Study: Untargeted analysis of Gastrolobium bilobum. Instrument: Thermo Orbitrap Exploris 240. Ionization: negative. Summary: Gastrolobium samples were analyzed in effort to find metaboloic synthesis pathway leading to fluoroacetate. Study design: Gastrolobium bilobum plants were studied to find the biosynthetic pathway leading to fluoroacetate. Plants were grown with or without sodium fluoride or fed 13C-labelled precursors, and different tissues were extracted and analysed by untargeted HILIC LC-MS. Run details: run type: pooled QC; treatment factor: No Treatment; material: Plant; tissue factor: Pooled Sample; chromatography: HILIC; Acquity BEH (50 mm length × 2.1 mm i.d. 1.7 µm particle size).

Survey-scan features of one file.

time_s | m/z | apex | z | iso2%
135 | 226.9965 | 1.2e5 | - | -
135 | 455.1014 | 4.1e4 | - | -
135 | 387.1145 | 1.9e5 | - | -
135 | 377.0855 | 7.5e4 | - | -
135 | 394.8908 | 5.8e4 | - | -
135 | 290.9712 | 4.5e4 | - | -
135 | 395.0181 | 4.5e4 | - | -
135 | 134.0472 | 4.4e4 | - | -
135 | 57.9757 | 3.3e4 | - | -
135 | 192.0537 | 2.9e4 | - | -
135 | 401.1299 | 1.2e5 | - | -
135 | 187.1201 | 8.6e4 | - | -
135 | 166.9936 | 3.7e4 | - | -
136 | 355.0457 | 9.2e4 | - | -
136 | 232.9447 | 7.4e4 | - | -
136 | 68.9959 | 7.4e4 | - | -
136 | 311.0150 | 7.1e4 | - | -
136 | 305.8852 | 3.8e4 | - | -
136 | 325.0777 | 3.8e5 | - | -
136 | 233.9363 | 1.5e5 | - | -
136 | 284.9159 | 1.1e5 | - | -
136 | 252.9732 | 5.7e4 | - | -
136 | 267.9528 | 4.9e4 | - | -
136 | 135.0491 | 4.4e4 | - | -
136 | 175.9419 | 3.0e4 | - | -
136 | 143.9521 | 4.5e4 | - | -
136 | 365.0494 | 3.5e4 | - | -
136 | 88.0040 | 3.0e4 | - | -
137 | 196.8947 | 2.0e5 | - | -
137 | 335.8746 | 1.6e5 | - | -
137 | 78.9589 | 1.2e5 | - | -
137 | 360.0338 | 1.2e5 | - | -
137 | 230.0071 | 1.2e5 | - | -
137 | 232.7639 | 9.7e4 | - | -
137 | 619.8266 | 9.3e4 | - | -
137 | 238.8979 | 6.9e4 | - | -
137 | 209.0303 | 6.9e4 | - | -
137 | 668.8158 | 6.8e4 | - | -
137 | 679.8060 | 5.7e4 | - | -
137 | 307.0073 | 4.8e4 | - | -
